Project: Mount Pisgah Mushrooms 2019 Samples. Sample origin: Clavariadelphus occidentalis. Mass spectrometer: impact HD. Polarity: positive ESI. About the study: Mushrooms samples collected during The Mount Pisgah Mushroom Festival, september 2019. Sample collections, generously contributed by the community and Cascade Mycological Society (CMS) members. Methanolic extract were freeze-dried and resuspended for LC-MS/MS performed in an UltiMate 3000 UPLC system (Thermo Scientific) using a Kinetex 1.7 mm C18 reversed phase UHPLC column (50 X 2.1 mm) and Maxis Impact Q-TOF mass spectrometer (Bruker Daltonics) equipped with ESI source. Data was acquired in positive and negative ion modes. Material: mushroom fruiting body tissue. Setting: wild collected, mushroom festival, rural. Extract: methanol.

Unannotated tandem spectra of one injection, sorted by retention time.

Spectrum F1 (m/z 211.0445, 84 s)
84.0520 15
97.0487 14
97.9512 20
106.9192 100
108.9165 53
112.0869 50
114.0772 48
129.1158 17
159.9271 45
161.9243 25

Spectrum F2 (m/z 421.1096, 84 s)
114.0773 71
233.9210 58
235.9181 26
290.9814 100
292.9794 55
362.0578 62
364.0564 42
404.0814 40
406.0800 29
421.1079 51

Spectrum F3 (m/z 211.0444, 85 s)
84.0523 20
97.9521 23
106.9188 100
108.9160 53
112.0870 60
114.0776 66
129.1155 18
159.9268 51
161.9249 28
188.1687 17

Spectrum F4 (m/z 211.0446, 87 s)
84.0519 21
97.0489 14
97.9523 28
106.9189 100
108.9161 60
112.0866 62
114.0771 66
129.1144 25
159.9272 48
161.9244 22

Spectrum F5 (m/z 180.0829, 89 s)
77.0091 4
91.0257 8
93.0431 7
103.0277 59
104.0316 4
120.0561 100
121.0395 10
121.0603 10

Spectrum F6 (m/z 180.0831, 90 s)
91.0264 6
93.0409 6
103.0280 58
105.0176 3
120.0566 100
121.0394 4
121.0601 11

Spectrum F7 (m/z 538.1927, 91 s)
114.0758 27
118.0626 18
290.9778 15
362.0603 40
364.0541 32
404.0834 19
406.0824 12
421.1094 100
422.1117 22
423.1083 67

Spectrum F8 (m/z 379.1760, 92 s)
70.0346 88
112.0616 100
136.0387 46
188.0763 11
268.0894 5
331.2092 4
379.1786 6

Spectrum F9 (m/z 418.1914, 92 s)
137.0005 42
138.0045 5
194.0630 100
195.0671 14
208.0806 9
265.1420 7
282.1692 17
290.9822 9
362.0574 6
418.1913 29

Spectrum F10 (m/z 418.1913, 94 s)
137.0005 52
138.0040 4
194.0632 100
195.0668 11
208.0797 11
265.1417 8
282.1689 18
418.1907 28

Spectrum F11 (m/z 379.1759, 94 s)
69.0519 5
70.0340 69
112.0611 100
136.0377 26
167.0018 5
188.0732 4
268.0901 10
290.9823 7
337.2015 7

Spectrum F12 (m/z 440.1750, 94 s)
158.9855 5
168.1280 14
304.1524 100
305.1540 22
306.1628 3
440.1745 54
